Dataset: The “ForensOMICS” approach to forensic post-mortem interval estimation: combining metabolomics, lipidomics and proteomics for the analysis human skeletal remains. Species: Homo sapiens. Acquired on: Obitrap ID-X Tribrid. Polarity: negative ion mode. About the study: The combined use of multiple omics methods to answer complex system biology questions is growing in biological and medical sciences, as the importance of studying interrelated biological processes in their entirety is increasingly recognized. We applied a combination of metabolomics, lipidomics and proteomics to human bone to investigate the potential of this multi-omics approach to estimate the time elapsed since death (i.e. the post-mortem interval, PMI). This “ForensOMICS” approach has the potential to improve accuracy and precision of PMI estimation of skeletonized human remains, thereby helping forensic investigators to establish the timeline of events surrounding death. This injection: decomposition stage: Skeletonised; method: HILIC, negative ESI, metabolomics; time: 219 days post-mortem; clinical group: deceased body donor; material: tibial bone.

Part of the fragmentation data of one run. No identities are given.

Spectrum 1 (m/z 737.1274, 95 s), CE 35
[111.982, 24]
[123.077, 26]
[137.024, 50]
[257.044, 100]
[263.929, 40]
[370.788, 32]
[377.066, 56]
[497.085, 88]
[506.874, 48]
[658.829, 37]

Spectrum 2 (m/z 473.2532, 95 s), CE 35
[68.995, 26]
[106.012, 7]
[107.013, 7]
[111.054, 7]
[112.985, 100]
[115.917, 7]
[119.887, 8]
[157.194, 7]
[252.772, 7]

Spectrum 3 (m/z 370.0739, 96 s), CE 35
[68.995, 57]
[71.899, 7]
[72.011, 6]
[85.910, 6]
[112.985, 100]
[248.167, 6]
[297.964, 7]

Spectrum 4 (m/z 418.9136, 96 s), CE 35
[146.965, 26]
[147.297, 21]
[147.306, 47]
[147.317, 54]
[147.325, 27]
[147.335, 14]
[173.407, 100]
[182.864, 13]
[197.962, 18]
[259.341, 16]

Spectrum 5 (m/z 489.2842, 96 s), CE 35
[68.995, 34]
[112.985, 100]
[118.027, 5]
[154.005, 6]
[221.985, 6]
[232.275, 5]
[404.667, 6]

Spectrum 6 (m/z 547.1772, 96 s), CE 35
[89.908, 27]
[112.985, 26]
[121.128, 23]
[160.892, 100]
[236.754, 26]
[258.725, 27]
[294.308, 28]
[352.773, 28]
[529.164, 43]

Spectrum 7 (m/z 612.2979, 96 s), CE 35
[88.923, 24]
[112.985, 100]
[137.914, 31]
[138.126, 29]
[169.929, 31]
[260.995, 33]
[403.259, 36]
[516.680, 30]

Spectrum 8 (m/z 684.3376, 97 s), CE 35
[112.985, 100]
[187.958, 15]
[198.982, 13]
[263.203, 16]
[332.272, 16]
[338.155, 13]
[607.250, 15]

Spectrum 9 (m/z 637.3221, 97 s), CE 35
[93.992, 24]
[98.044, 27]
[112.985, 100]
[120.026, 22]
[121.895, 22]
[139.146, 25]

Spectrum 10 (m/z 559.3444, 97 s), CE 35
[78.092, 9]
[112.985, 100]
[118.036, 10]
[333.726, 9]
[434.870, 10]
[464.076, 9]
[533.916, 11]
[554.884, 11]

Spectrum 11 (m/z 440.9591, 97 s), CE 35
[75.041, 32]
[101.984, 35]
[112.985, 100]
[113.143, 31]
[187.926, 36]
[189.169, 35]
[240.857, 34]
[244.173, 35]
[334.699, 41]
[411.229, 37]

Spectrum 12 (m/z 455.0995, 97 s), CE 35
[68.995, 18]
[68.997, 5]
[75.021, 5]
[109.002, 4]
[112.985, 100]
[152.141, 5]
[255.220, 6]
[391.232, 14]
[409.243, 11]
[442.653, 5]

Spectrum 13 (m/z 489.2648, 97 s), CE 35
[68.995, 28]
[109.932, 2]
[112.985, 100]
[162.007, 3]
[225.814, 3]
[251.946, 3]
[387.419, 3]
[480.088, 3]

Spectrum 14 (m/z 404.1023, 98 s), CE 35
[73.776, 12]
[111.935, 13]
[122.312, 14]
[142.645, 13]
[147.296, 23]
[147.305, 33]
[147.316, 50]
[147.325, 19]
[147.334, 19]
[173.407, 100]

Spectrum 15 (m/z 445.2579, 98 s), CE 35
[68.995, 35]
[112.985, 100]
[173.406, 2]
[380.975, 2]

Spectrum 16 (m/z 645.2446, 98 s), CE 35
[79.032, 19]
[98.958, 21]
[203.253, 23]
[209.076, 24]
[215.861, 24]
[268.981, 100]
[444.970, 21]

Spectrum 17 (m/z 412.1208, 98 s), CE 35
[68.995, 43]
[112.985, 100]

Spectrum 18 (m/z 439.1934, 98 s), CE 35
[68.995, 35]
[86.043, 10]
[91.012, 9]
[93.861, 10]
[96.960, 13]
[112.985, 100]
[175.971, 11]

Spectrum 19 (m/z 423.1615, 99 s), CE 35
[68.995, 31]
[89.879, 7]
[112.985, 100]
[278.985, 10]
[330.977, 11]

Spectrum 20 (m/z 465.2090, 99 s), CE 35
[68.995, 23]
[112.985, 100]
[291.039, 11]
[445.854, 12]
[452.424, 14]
[452.829, 14]

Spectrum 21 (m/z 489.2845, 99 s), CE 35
[68.995, 28]
[101.979, 2]
[112.985, 100]
[298.365, 2]
[336.954, 2]
[389.345, 2]
[401.694, 2]
[443.361, 2]
[485.261, 2]
[489.289, 2]

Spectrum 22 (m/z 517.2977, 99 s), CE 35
[85.669, 9]
[112.985, 100]
[119.418, 8]
[173.406, 62]
[342.979, 7]
[418.302, 9]

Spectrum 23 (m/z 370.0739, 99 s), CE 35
[61.988, 2]
[68.995, 48]
[112.985, 100]
[167.999, 3]
[168.989, 4]

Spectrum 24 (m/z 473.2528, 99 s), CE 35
[68.995, 31]
[112.985, 100]
[138.099, 7]
[174.174, 6]
[222.280, 6]

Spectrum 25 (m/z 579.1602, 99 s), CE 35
[83.045, 9]
[93.881, 10]
[112.985, 100]
[149.023, 29]
[262.049, 41]
[280.061, 18]

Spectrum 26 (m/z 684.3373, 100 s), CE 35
[112.985, 100]
[127.883, 8]
[147.128, 8]
[155.811, 8]
[168.988, 9]
[275.859, 9]
[316.994, 8]
[364.434, 9]
[368.974, 9]
[513.780, 9]

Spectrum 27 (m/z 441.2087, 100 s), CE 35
[68.995, 41]
[70.883, 5]
[112.985, 100]
[229.971, 6]
[273.046, 6]
[276.872, 5]
[313.146, 6]
[316.982, 7]
[327.158, 6]

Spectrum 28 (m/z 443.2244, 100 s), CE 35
[68.995, 24]
[112.985, 100]
[122.166, 4]
[124.831, 4]
[178.879, 4]
[351.962, 4]
[353.181, 4]

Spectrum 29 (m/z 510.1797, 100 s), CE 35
[72.901, 17]
[112.985, 100]
[230.046, 17]
[302.105, 14]
[337.794, 20]
[375.088, 15]
[398.947, 17]
[441.099, 17]

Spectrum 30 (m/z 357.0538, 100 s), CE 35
[68.995, 54]
[108.924, 9]
[112.985, 100]
[137.045, 9]
[143.149, 10]
[182.041, 9]
[261.185, 9]
[311.222, 15]
[329.041, 10]

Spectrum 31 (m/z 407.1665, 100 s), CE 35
[68.995, 35]
[112.985, 100]
[119.050, 3]
[138.995, 10]
[163.039, 15]
[166.990, 10]
[181.050, 4]
[195.065, 4]
[210.979, 73]
[342.979, 3]

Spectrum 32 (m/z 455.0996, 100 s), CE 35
[68.995, 21]
[112.985, 100]
[367.764, 8]
[391.232, 14]
[409.244, 24]

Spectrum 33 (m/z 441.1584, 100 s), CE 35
[68.995, 23]
[112.985, 100]
[196.188, 7]
[243.863, 7]
[309.828, 6]
[423.001, 7]

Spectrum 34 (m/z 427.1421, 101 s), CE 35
[68.995, 32]
[70.975, 10]
[92.911, 11]
[112.985, 100]
[167.044, 12]
[314.240, 10]
[364.969, 11]
[406.968, 11]

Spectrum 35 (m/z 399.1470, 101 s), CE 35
[68.995, 20]
[78.908, 19]
[95.106, 20]
[104.910, 17]
[112.985, 100]
[206.879, 20]
[268.078, 20]

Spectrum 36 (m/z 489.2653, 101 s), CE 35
[68.995, 30]
[108.045, 12]
[112.985, 100]
[115.920, 5]
[152.034, 43]
[153.038, 14]
[158.975, 8]
[192.066, 8]
[328.931, 4]
[443.277, 5]

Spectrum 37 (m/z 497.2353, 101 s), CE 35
[88.915, 25]
[97.058, 27]
[110.079, 28]
[112.985, 100]
[165.003, 25]
[177.973, 27]
[203.098, 26]
[368.975, 34]

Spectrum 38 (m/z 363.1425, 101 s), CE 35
[61.988, 4]
[118.992, 35]
[168.989, 98]
[318.978, 100]

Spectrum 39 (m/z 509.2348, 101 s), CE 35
[112.985, 100]
[168.989, 75]
[198.210, 85]
[307.126, 79]
[348.760, 84]
[368.973, 98]
[395.301, 75]
[418.972, 96]
[463.300, 82]

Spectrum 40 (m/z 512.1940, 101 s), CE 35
[75.920, 97]
[84.916, 100]
[113.019, 95]
[190.948, 86]

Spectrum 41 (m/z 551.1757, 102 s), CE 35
[92.918, 23]
[152.035, 50]
[362.211, 23]
[477.830, 26]
[488.181, 100]
[505.275, 35]

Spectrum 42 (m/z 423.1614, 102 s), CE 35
[68.995, 41]
[102.104, 31]
[112.985, 100]
[208.262, 28]
[212.959, 29]
[226.973, 33]
[377.270, 41]

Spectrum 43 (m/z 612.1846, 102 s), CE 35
[121.029, 21]
[149.024, 76]
[150.069, 11]
[262.050, 100]
[280.060, 28]
[283.005, 10]
[285.068, 11]
[412.082, 21]
[430.092, 52]
[612.184, 43]

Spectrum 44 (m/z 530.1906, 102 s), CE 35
[100.933, 16]
[108.045, 19]
[150.055, 38]
[152.034, 21]
[159.021, 18]
[192.065, 27]
[194.045, 75]
[361.771, 16]
[488.180, 30]
[530.191, 100]

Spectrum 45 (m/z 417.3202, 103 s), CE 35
[103.943, 3]
[210.953, 3]
[304.013, 6]
[373.084, 6]
[399.310, 7]
[415.305, 7]
[417.320, 100]

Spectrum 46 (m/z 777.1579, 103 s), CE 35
[104.901, 6]
[291.959, 5]
[539.466, 5]
[671.091, 8]
[683.133, 14]
[686.119, 15]
[701.142, 94]
[730.106, 9]
[745.132, 55]
[777.158, 100]

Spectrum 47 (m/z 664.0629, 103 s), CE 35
[184.040, 2]
[251.317, 2]
[322.213, 2]
[357.003, 2]
[402.402, 2]
[439.012, 2]
[513.049, 1]
[618.068, 5]
[650.062, 2]
[664.063, 100]

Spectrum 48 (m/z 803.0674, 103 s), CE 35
[104.873, 2]
[127.920, 2]
[202.816, 2]
[538.117, 3]
[654.746, 3]
[656.676, 3]
[756.064, 8]
[803.068, 100]

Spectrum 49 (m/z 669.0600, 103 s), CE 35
[187.152, 2]
[426.228, 2]
[621.468, 2]
[623.075, 3]
[669.062, 100]

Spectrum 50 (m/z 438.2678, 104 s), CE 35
[92.915, 72]
[101.947, 82]
[176.151, 100]
[250.938, 93]
[270.312, 100]
[300.301, 91]

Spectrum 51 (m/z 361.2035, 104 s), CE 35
[61.988, 61]
[80.965, 49]
[96.959, 13]
[221.153, 17]
[236.104, 24]
[279.230, 21]
[280.060, 22]
[293.174, 16]
[298.071, 15]
[361.203, 100]

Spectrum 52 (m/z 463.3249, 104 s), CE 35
[168.988, 60]
[218.985, 52]
[263.054, 8]
[268.982, 20]
[281.063, 9]
[357.262, 41]
[375.273, 14]
[400.096, 18]
[417.320, 30]
[418.971, 100]

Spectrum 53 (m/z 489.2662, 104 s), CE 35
[68.995, 12]
[108.045, 40]
[112.985, 58]
[152.034, 100]
[153.038, 26]
[170.194, 12]
[192.066, 21]
[196.966, 14]
[322.127, 16]
[461.328, 17]

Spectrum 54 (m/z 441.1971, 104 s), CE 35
[95.967, 56]
[128.965, 48]
[297.152, 100]
[350.099, 54]

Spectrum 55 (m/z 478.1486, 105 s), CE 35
[83.117, 34]
[123.917, 37]
[188.073, 39]
[227.140, 44]
[247.109, 34]
[262.049, 81]
[280.060, 81]
[459.717, 37]
[478.150, 100]

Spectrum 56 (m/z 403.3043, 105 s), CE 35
[100.933, 22]
[164.994, 16]
[262.050, 61]
[280.060, 35]
[297.151, 41]
[322.106, 20]
[340.117, 37]
[357.209, 15]
[385.084, 18]
[403.305, 100]

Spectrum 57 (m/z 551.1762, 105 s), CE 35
[74.898, 80]
[101.913, 75]
[238.044, 100]
[254.758, 85]
[453.744, 84]

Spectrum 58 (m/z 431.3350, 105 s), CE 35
[70.944, 7]
[94.949, 10]
[149.123, 8]
[163.795, 8]
[196.123, 11]
[421.778, 11]
[429.319, 10]
[431.336, 100]

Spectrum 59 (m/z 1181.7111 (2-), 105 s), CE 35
[173.402, 95]
[173.412, 29]
[404.432, 14]
[928.055, 23]
[928.553, 23]
[931.987, 14]
[1159.200, 37]
[1159.698, 84]
[1178.518, 15]
[1181.713, 100]

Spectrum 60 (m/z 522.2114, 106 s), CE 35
[112.985, 12]
[146.024, 30]
[200.094, 9]
[260.910, 9]
[262.050, 21]
[265.146, 20]
[280.060, 100]
[290.834, 8]
[297.152, 16]
[340.118, 27]

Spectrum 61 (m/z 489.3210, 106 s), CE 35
[68.995, 19]
[78.943, 18]
[100.933, 27]
[112.985, 65]
[152.034, 100]
[153.038, 41]
[281.064, 21]
[421.225, 23]
[443.232, 19]
[461.328, 29]

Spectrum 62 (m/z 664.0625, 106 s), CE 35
[96.102, 2]
[170.158, 2]
[176.058, 3]
[184.040, 4]
[204.952, 2]
[213.022, 3]
[229.775, 2]
[299.188, 2]
[618.069, 4]
[664.063, 100]

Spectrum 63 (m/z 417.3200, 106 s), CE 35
[112.985, 13]
[156.890, 8]
[182.192, 7]
[260.192, 8]
[295.171, 7]
[297.151, 10]
[311.167, 17]
[374.936, 7]
[415.305, 7]
[417.320, 100]

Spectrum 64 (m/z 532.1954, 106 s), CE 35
[252.066, 13]
[262.050, 41]
[278.044, 21]
[280.060, 100]
[311.168, 20]
[340.118, 11]
[412.081, 97]
[467.325, 10]
[472.137, 16]
[486.164, 11]

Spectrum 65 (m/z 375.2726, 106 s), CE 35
[67.985, 27]
[87.092, 27]
[102.956, 100]
[181.011, 39]
[282.993, 50]
[290.949, 29]
[321.921, 30]
[336.268, 33]
[357.011, 38]

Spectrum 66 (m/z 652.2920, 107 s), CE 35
[183.011, 3]
[262.049, 6]
[280.060, 4]
[297.151, 4]
[311.167, 100]
[312.170, 4]
[340.118, 3]

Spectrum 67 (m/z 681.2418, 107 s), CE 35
[112.985, 2]
[262.049, 100]
[279.162, 3]
[280.060, 19]
[297.152, 6]
[309.282, 2]
[311.167, 9]
[322.107, 33]
[340.117, 90]
[677.323, 2]

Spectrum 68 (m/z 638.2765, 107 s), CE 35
[262.050, 6]
[264.744, 3]
[280.060, 4]
[287.957, 3]
[297.151, 100]
[298.153, 3]
[311.167, 11]
[325.183, 4]
[340.118, 3]
[378.997, 3]

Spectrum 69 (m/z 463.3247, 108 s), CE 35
[174.955, 16]
[218.985, 16]
[225.006, 13]
[311.167, 82]
[357.263, 100]
[375.273, 37]
[379.153, 15]
[400.094, 13]
[417.320, 60]
[418.971, 33]

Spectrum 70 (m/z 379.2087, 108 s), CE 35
[174.955, 5]
[183.011, 6]
[311.167, 100]

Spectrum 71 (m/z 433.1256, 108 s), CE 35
[112.985, 2]
[181.905, 2]
[204.825, 2]
[223.089, 2]
[227.047, 6]
[284.972, 5]
[297.151, 100]
[365.139, 9]
[382.036, 2]
[394.166, 3]

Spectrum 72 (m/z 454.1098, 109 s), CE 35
[68.995, 15]
[112.985, 46]
[186.998, 6]
[198.039, 6]
[262.050, 100]
[280.061, 18]
[322.107, 39]
[340.117, 89]
[372.877, 6]
[380.823, 6]

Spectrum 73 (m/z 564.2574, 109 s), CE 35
[100.933, 7]
[262.050, 19]
[265.147, 16]
[280.060, 18]
[311.167, 22]
[376.404, 7]
[386.100, 8]
[390.194, 7]
[444.144, 22]
[504.201, 100]

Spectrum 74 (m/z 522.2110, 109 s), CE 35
[71.055, 7]
[112.985, 9]
[146.024, 18]
[262.050, 33]
[265.146, 6]
[280.060, 100]
[297.152, 7]
[311.167, 11]
[340.117, 32]
[462.151, 8]

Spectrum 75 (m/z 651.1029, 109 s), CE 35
[112.985, 11]
[174.955, 9]
[262.050, 12]
[277.183, 9]
[297.152, 7]
[310.930, 5]
[311.167, 100]
[325.183, 8]
[340.118, 6]
[379.154, 37]

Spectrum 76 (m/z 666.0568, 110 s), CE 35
[184.039, 2]
[249.054, 1]
[265.146, 1]
[311.167, 1]
[325.182, 6]
[358.999, 2]
[515.042, 1]
[620.065, 4]
[636.059, 1]
[666.057, 100]

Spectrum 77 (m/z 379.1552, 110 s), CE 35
[174.955, 3]
[183.011, 8]
[311.167, 100]

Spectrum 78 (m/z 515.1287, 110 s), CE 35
[112.985, 5]
[174.955, 7]
[242.942, 5]
[311.167, 100]
[379.154, 17]

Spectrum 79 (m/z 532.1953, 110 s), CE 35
[252.066, 11]
[262.050, 22]
[278.045, 9]
[280.060, 100]
[311.168, 12]
[312.170, 11]
[340.118, 8]
[394.070, 8]
[412.081, 41]
[472.139, 9]

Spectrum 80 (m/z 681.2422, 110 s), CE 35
[262.049, 100]
[277.182, 3]
[280.060, 16]
[311.167, 5]
[322.106, 40]
[325.182, 7]
[340.117, 100]

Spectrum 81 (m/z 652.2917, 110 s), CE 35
[262.050, 6]
[311.167, 100]
[312.170, 6]
[322.106, 2]
[325.184, 2]
[340.117, 6]

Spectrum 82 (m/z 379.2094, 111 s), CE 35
[174.955, 4]
[183.011, 7]
[311.167, 100]

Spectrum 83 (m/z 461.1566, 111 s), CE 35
[112.985, 2]
[262.049, 2]
[266.786, 2]
[311.167, 3]
[325.183, 100]
[393.170, 13]

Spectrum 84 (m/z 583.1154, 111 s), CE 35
[112.985, 6]
[158.975, 4]
[174.955, 9]
[242.942, 4]
[310.930, 5]
[311.167, 100]
[315.061, 4]
[325.183, 7]
[378.917, 4]
[379.154, 39]

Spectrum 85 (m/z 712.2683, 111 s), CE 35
[99.104, 3]
[135.119, 4]
[271.093, 4]
[311.169, 100]
[648.340, 4]

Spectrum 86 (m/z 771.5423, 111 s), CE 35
[132.091, 6]
[142.139, 7]
[169.003, 7]
[245.804, 9]
[271.778, 9]
[311.166, 21]
[325.182, 100]
[368.457, 8]
[449.943, 11]
[691.316, 9]

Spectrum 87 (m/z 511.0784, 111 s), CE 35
[102.956, 22]
[112.985, 34]
[223.027, 25]
[225.007, 100]
[306.917, 19]
[333.072, 46]
[357.013, 20]
[373.042, 23]
[465.168, 39]
[492.977, 31]

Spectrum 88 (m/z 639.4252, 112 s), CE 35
[151.087, 20]
[158.975, 26]
[297.152, 52]
[311.167, 57]
[325.183, 100]
[326.186, 31]
[360.864, 21]
[368.254, 33]
[593.390, 100]
[639.427, 50]

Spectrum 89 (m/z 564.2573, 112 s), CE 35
[158.975, 7]
[262.049, 18]
[280.060, 20]
[304.060, 6]
[311.166, 7]
[325.183, 7]
[359.143, 6]
[412.881, 6]
[444.144, 16]
[504.201, 100]

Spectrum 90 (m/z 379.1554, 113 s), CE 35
[78.710, 4]
[87.525, 4]
[98.299, 3]
[111.243, 3]
[173.405, 33]
[201.092, 3]
[311.168, 5]
[312.170, 100]

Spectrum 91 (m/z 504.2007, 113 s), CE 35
[234.798, 37]
[244.789, 36]
[262.050, 80]
[267.973, 35]
[280.060, 80]
[340.118, 36]
[390.743, 37]
[442.662, 32]
[444.145, 100]
[450.345, 35]

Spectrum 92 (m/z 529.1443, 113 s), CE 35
[96.959, 3]
[112.985, 3]
[158.974, 3]
[278.086, 3]
[311.166, 4]
[325.183, 100]
[344.969, 2]
[393.170, 16]
[395.800, 2]
[441.880, 3]

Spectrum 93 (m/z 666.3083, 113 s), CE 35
[112.985, 4]
[184.040, 4]
[285.342, 3]
[311.166, 5]
[325.183, 100]
[326.186, 7]
[382.022, 4]
[394.174, 3]
[509.859, 3]
[620.065, 4]

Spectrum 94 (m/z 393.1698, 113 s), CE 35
[183.011, 7]
[325.183, 100]

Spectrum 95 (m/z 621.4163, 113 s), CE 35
[112.985, 58]
[134.038, 24]
[138.060, 24]
[171.179, 24]
[240.301, 24]
[248.959, 33]
[325.183, 100]
[513.484, 25]
[613.917, 23]
[621.414, 52]

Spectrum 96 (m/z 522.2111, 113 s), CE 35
[112.985, 23]
[262.050, 22]
[280.060, 100]
[325.182, 16]
[340.118, 20]
[340.421, 14]
[400.479, 12]
[404.327, 15]

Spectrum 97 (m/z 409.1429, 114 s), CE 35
[64.009, 5]
[104.897, 6]
[167.855, 5]
[183.011, 8]
[325.183, 100]
[325.204, 5]

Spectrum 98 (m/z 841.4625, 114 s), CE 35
[258.739, 5]
[325.182, 13]
[339.198, 6]
[612.097, 6]
[634.376, 6]
[741.450, 15]
[759.461, 100]
[761.464, 10]
[795.569, 6]
[841.462, 28]

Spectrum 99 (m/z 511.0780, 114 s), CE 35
[223.027, 17]
[225.006, 100]
[243.017, 12]
[299.024, 15]
[325.183, 15]
[326.186, 16]
[333.072, 18]
[357.012, 28]
[373.044, 23]
[465.168, 10]

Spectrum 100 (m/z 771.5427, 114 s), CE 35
[171.050, 2]
[183.011, 3]
[186.836, 2]
[280.031, 3]
[311.167, 3]
[325.182, 100]
[412.385, 3]

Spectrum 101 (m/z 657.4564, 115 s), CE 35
[112.985, 4]
[183.011, 4]
[325.183, 100]
[327.198, 3]

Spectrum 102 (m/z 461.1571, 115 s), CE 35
[325.183, 100]
[393.170, 14]

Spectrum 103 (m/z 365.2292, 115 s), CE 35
[68.929, 30]
[172.116, 35]
[175.856, 36]
[297.151, 64]
[297.242, 100]
[319.224, 32]
[365.231, 38]

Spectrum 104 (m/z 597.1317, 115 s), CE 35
[112.985, 5]
[122.842, 3]
[220.953, 3]
[325.183, 100]
[393.170, 32]
[394.040, 3]
[423.465, 3]
[461.158, 3]
[563.781, 3]
[580.367, 3]

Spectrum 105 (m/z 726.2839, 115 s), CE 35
[109.880, 3]
[114.108, 4]
[183.011, 5]
[266.717, 4]
[325.185, 100]
[375.313, 4]
[396.977, 3]
[468.370, 4]
[495.143, 4]
[680.410, 5]

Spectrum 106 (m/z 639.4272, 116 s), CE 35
[114.899, 16]
[139.185, 19]
[236.168, 16]
[291.198, 24]
[325.183, 100]
[340.202, 21]
[480.167, 19]
[539.763, 16]
[593.388, 22]
[639.426, 34]

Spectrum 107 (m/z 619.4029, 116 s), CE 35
[180.829, 18]
[289.278, 18]
[293.178, 36]
[305.323, 21]
[325.183, 100]
[371.037, 20]
[374.447, 22]
[573.351, 20]
[619.401, 86]

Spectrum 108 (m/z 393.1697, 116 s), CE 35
[183.011, 5]
[325.183, 100]

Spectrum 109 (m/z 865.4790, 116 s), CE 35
[221.995, 10]
[318.720, 11]
[323.905, 9]
[325.182, 52]
[325.201, 10]
[490.264, 10]
[551.941, 10]
[740.451, 13]
[758.457, 100]
[818.532, 10]

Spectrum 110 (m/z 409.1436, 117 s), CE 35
[148.079, 5]
[283.038, 5]
[296.101, 5]
[325.183, 100]
[368.418, 5]

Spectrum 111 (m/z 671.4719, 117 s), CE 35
[100.933, 5]
[103.088, 4]
[214.263, 4]
[325.182, 27]
[339.198, 100]
[364.420, 5]
[385.068, 5]
[439.201, 4]
[504.028, 5]
[522.687, 4]

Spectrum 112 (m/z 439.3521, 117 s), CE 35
[75.965, 75]
[126.139, 85]
[159.103, 100]

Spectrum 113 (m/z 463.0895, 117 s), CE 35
[99.062, 41]
[117.152, 43]
[122.109, 40]
[174.955, 66]
[176.166, 38]
[327.177, 78]
[357.262, 86]
[400.093, 100]
[417.320, 66]

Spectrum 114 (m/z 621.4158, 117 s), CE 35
[93.980, 28]
[106.915, 27]
[122.142, 29]
[130.914, 29]
[325.182, 87]
[621.416, 100]

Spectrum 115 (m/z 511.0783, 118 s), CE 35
[223.027, 23]
[225.006, 100]
[239.058, 10]
[299.025, 11]
[325.183, 19]
[326.186, 16]
[333.072, 33]
[357.013, 29]
[373.043, 29]
[465.168, 28]

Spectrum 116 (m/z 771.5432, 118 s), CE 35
[145.086, 4]
[175.993, 5]
[220.884, 5]
[249.270, 5]
[305.214, 11]
[325.182, 100]
[339.199, 11]
[665.279, 5]
[721.883, 6]
[735.486, 6]

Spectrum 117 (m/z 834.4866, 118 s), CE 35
[242.186, 3]
[337.259, 4]
[539.392, 2]
[555.386, 3]
[573.373, 3]
[589.369, 4]
[692.469, 3]
[758.457, 13]
[798.510, 100]
[834.485, 18]

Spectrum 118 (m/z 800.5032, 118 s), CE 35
[241.155, 3]
[242.186, 3]
[313.222, 3]
[337.260, 2]
[355.270, 3]
[539.390, 9]
[555.385, 6]
[597.430, 3]
[764.526, 100]
[800.502, 32]
